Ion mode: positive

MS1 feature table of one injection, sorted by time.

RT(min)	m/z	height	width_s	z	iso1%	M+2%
17.63	679.664	3.9e1	5	-	-	-
17.63	1074.744	3.7e1	4	-	-	-
17.63	615.559	3.7e1	6	-	-	-
17.63	666.805	3.4e1	11	-	-	-
17.63	406.324	2.7e1	4	-	-	-
17.63	1217.792	2.1e1	5	-	-	-
17.63	1353.724	1.8e1	5	-	-	-
17.64	1110.787	6.5e1	6	-	-	-
17.64	661.636	4.7e1	9	-	-	-
17.64	401.937	4.3e1	5	-	-	-
17.64	714.678	3.8e1	7	-	-	-
17.64	525.518	3.4e1	4	-	-	-
17.64	809.842	3.1e1	4	-	-	-
17.64	923.791	2.8e1	9	-	-	-
17.64	717.671	2.6e1	5	-	-	-
17.64	711.637	2.1e1	3	-	-	-
17.64	726.672	2.0e1	4	-	-	-
17.64	1278.677	1.9e1	6	-	-	-
17.65	546.500	4.9e1	7	-	-	-
17.65	870.769	4.5e1	12	-	-	-
17.65	673.890	4.1e1	6	-	-	-
17.65	945.834	3.3e1	9	-	-	-
17.65	651.861	2.6e1	4	-	-	-
17.65	242.925	2.5e1	4	-	-	-
17.65	515.901	1.7e1	2	-	-	-
17.66	469.920	6.3e1	17	-	-	-
17.66	1178.759	4.5e1	10	-	-	-
17.66	597.605	3.9e1	4	-	-	-
17.66	504.450	2.1e1	2	-	-	-
17.67	532.485	4.3e1	5	-	-	-
17.67	556.579	3.1e1	4	-	-	-
17.67	839.832	1.9e1	6	-	-	-
17.67	583.461	1.7e1	5	-	-	-
17.67	690.678	6.3e1	12	-	-	-
17.67	647.611	6.1e1	9	-	-	-
17.67	686.642	4.9e1	5	-	-	-
17.67	1006.746	3.3e1	12	-	-	-
17.67	492.449	2.7e1	4	-	-	-
17.68	607.584	6.5e1	6	-	-	-
17.68	663.653	5.7e1	5	-	-	-
17.68	631.582	4.9e1	12	-	-	-
17.68	718.714	3.5e1	5	-	-	-
17.68	719.849	3.4e1	7	-	-	-
17.68	694.499	3.1e1	4	-	-	-
17.68	939.768	1.5e1	4	-	-	-
17.69	579.557	6.4e1	3	-	-	-
17.69	572.506	4.4e1	4	-	-	-
17.70	642.590	5.3e1	4	-	-	-
17.70	734.770	4.9e1	7	-	-	-
17.70	476.415	1.4e1	5	-	-	-
17.71	690.667	5.8e1	3	-	-	-
17.71	508.473	5.0e1	6	-	-	-
17.71	677.655	4.7e1	6	-	-	-
17.71	157.079	3.9e1	5	-	-	-
17.71	514.518	2.6e1	4	-	-	-
17.72	635.616	6.4e1	13	-	-	-
17.72	628.568	6.3e1	6	-	-	-
17.72	666.680	5.6e1	7	-	-	-
17.72	600.548	5.3e1	7	-	-	-
17.72	700.654	5.3e1	4	-	-	-
17.72	546.493	4.8e1	5	-	-	-
17.72	575.525	4.8e1	5	-	-	-
17.72	702.673	4.6e1	3	-	-	-
17.72	696.645	3.9e1	7	-	-	-
17.72	559.486	3.8e1	9	-	-	-
17.72	730.719	3.7e1	3	-	-	-
17.72	694.482	3.2e1	3	-	-	-
17.72	545.472	2.5e1	4	-	-	-
17.72	586.528	6.4e1	10	-	-	-
17.72	560.513	5.3e1	11	-	-	-
17.72	587.519	4.9e1	7	-	-	-
17.72	694.694	4.6e1	4	-	-	-
17.72	558.487	4.1e1	6	-	-	-
17.72	521.474	3.7e1	4	-	-	-
17.72	605.899	3.6e1	5	-	-	-
17.72	421.321	2.9e1	5	-	-	-
17.72	719.702	2.9e1	4	-	-	-
17.72	500.513	2.2e1	8	-	-	-
17.72	493.451	2.2e1	5	-	-	-
17.72	609.481	2.1e1	4	-	-	-
17.72	464.414	1.5e1	7	-	-	-
17.72	909.759	1.4e1	4	-	-	-
17.73	526.525	6.3e1	4	-	-	-
17.73	615.548	4.8e1	12	-	-	-
17.73	657.598	3.9e1	3	-	-	-
17.73	533.471	3.8e1	8	-	-	-
17.73	527.536	3.0e1	3	-	-	-
17.73	447.893	2.1e1	5	-	-	-
17.73	393.295	1.5e1	5	-	-	-
17.73	725.654	1.2e1	4	-	-	-
17.74	567.551	6.8e1	6	-	-	-
17.74	574.523	6.7e1	7	-	-	-
17.74	589.531	5.7e1	4	-	-	-
17.74	642.583	5.4e1	5	-	-	-
17.74	629.568	4.0e1	7	-	-	-
17.74	421.334	3.4e1	4	-	-	-
17.74	509.481	3.0e1	9	-	-	-
17.75	524.517	6.2e1	8	-	-	-
17.75	508.479	5.3e1	3	-	-	-
17.75	498.496	4.7e1	12	-	-	-
17.75	519.462	2.4e1	7	-	-	-
17.75	708.525	2.3e1	4	-	-	-
17.76	542.544	3.9e1	4	-	-	-
17.76	518.464	3.1e1	7	-	-	-
17.76	507.453	2.9e1	3	-	-	-
17.77	672.635	6.6e1	3	-	-	-
17.77	560.502	6.6e1	4	-	-	-
17.77	643.589	5.0e1	4	-	-	-
17.77	657.607	4.6e1	4	-	-	-
17.77	537.910	3.5e1	3	-	-	-
17.77	717.698	2.9e1	4	-	-	-
17.77	338.339	2.2e1	6	-	-	-
17.77	760.786	1.9e1	3	-	-	-
17.78	633.604	6.4e1	12	-	-	-
17.78	686.639	5.4e1	5	-	-	-
17.78	600.541	5.2e1	4	-	-	-
17.78	549.509	4.6e1	9	-	-	-
17.78	583.597	4.4e1	4	-	-	-
17.78	496.475	4.2e1	7	-	-	-
17.78	105.955	3.5e1	4	-	-	-
17.78	544.484	3.3e1	6	-	-	-
17.78	495.465	2.7e1	4	-	-	-
17.78	579.554	6.8e1	5	-	-	-
17.78	605.580	5.8e1	4	-	-	-
17.78	659.615	5.1e1	6	-	-	-
17.78	617.579	4.6e1	5	-	-	-
17.78	532.473	3.9e1	7	-	-	-
17.79	609.609	6.9e1	10	-	-	-
17.79	637.646	5.0e1	3	-	-	-
17.79	406.328	3.4e1	8	-	-	-
17.79	669.608	2.6e1	6	-	-	-
17.82	103.505	6.4e1	2	-	-	-
17.82	423.787	2.4e1	5	-	-	-
17.83	178.989	3.7e1	4	-	-	-
17.83	391.783	4.4e1	2	-	-	-
17.83	108.963	2.7e1	3	-	-	-
17.84	370.835	3.1e1	5	-	-	-
17.85	130.006	1.3e1	6	-	-	-
17.86	163.990	3.0e1	8	-	-	-
17.87	114.969	5.8e1	3	-	-	-
17.87	293.856	4.4e1	5	-	-	-
17.88	174.956	4.1e1	5	-	-	-
17.88	294.861	3.5e1	5	-	-	-
17.88	291.859	1.5e1	3	-	-	-
17.88	437.775	1.6e1	4	-	-	-
17.88	143.919	1.6e1	3	-	-	-
17.90	126.961	3.7e1	6	-	-	-
17.90	122.962	1.4e1	7	-	-	-
17.90	153.009	1.0e1	5	-	-	-
17.91	425.776	3.3e1	4	-	-	-
17.92	408.784	6.8e1	3	-	-	-
17.92	110.518	3.6e1	15	-	-	-
17.93	156.966	5.4e1	10	-	-	-
17.93	304.887	4.8e1	5	-	-	-
17.93	146.978	4.0e1	9	-	-	-
17.93	494.820	2.0e1	4	-	-	-
17.93	183.992	2.0e1	5	-	-	-
17.93	566.716	1.6e1	4	-	-	-
17.94	144.984	4.6e1	5	-	-	-
17.94	148.465	1.7e1	5	-	-	-
17.94	350.867	3.1e1	4	-	-	-
17.94	131.969	2.6e1	4	-	-	-
17.94	230.893	2.3e1	6	-	-	-
17.94	306.872	1.8e1	5	-	-	-
17.95	185.960	4.6e1	7	-	-	-
17.95	236.943	3.3e1	3	-	-	-
17.95	693.602	1.1e1	3	-	-	-
17.95	582.675	1.1e1	3	-	-	-
17.96	171.993	6.5e1	12	-	-	-
17.96	310.845	4.5e1	3	-	-	-
17.96	194.919	1.4e1	3	-	-	-
17.97	414.745	6.3e1	5	-	-	-
17.97	185.914	2.5e1	5	-	-	-
17.98	165.445	4.9e1	13	-	-	-
17.98	303.874	3.8e1	4	-	-	-
17.98	350.860	3.7e1	6	-	-	-
17.98	125.470	2.3e1	10	-	-	-
17.98	431.743	1.7e1	5	-	-	-
17.98	547.740	1.5e1	4	-	-	-
17.98	521.698	1.2e1	6	-	-	-
17.98	597.660	1.1e1	5	-	-	-
17.99	309.838	3.5e1	6	-	-	-
17.99	117.936	3.1e1	8	-	-	-
17.99	249.385	2.9e1	8	-	-	-
17.99	153.944	2.6e1	8	-	-	-
17.99	127.455	1.9e1	7	-	-	-
17.99	206.425	1.6e1	4	-	-	-
17.99	104.955	1.0e1	7	-	-	-
18.00	307.853	1.6e1	4	-	-	-
18.00	124.959	1.4e1	4	-	-	-
18.00	194.913	1.3e1	3	-	-	-
18.01	144.981	3.8e1	6	-	-	-
18.01	140.954	2.7e1	4	-	-	-
18.01	134.473	2.0e1	11	-	-	-
18.01	699.600	1.6e1	4	-	-	-
18.02	223.908	3.3e1	10	-	-	-
18.02	415.742	2.6e1	4	-	-	-
18.02	410.773	2.5e1	6	-	-	-
18.02	413.749	1.4e1	4	-	-	-
18.03	225.891	1.7e1	3	-	-	-
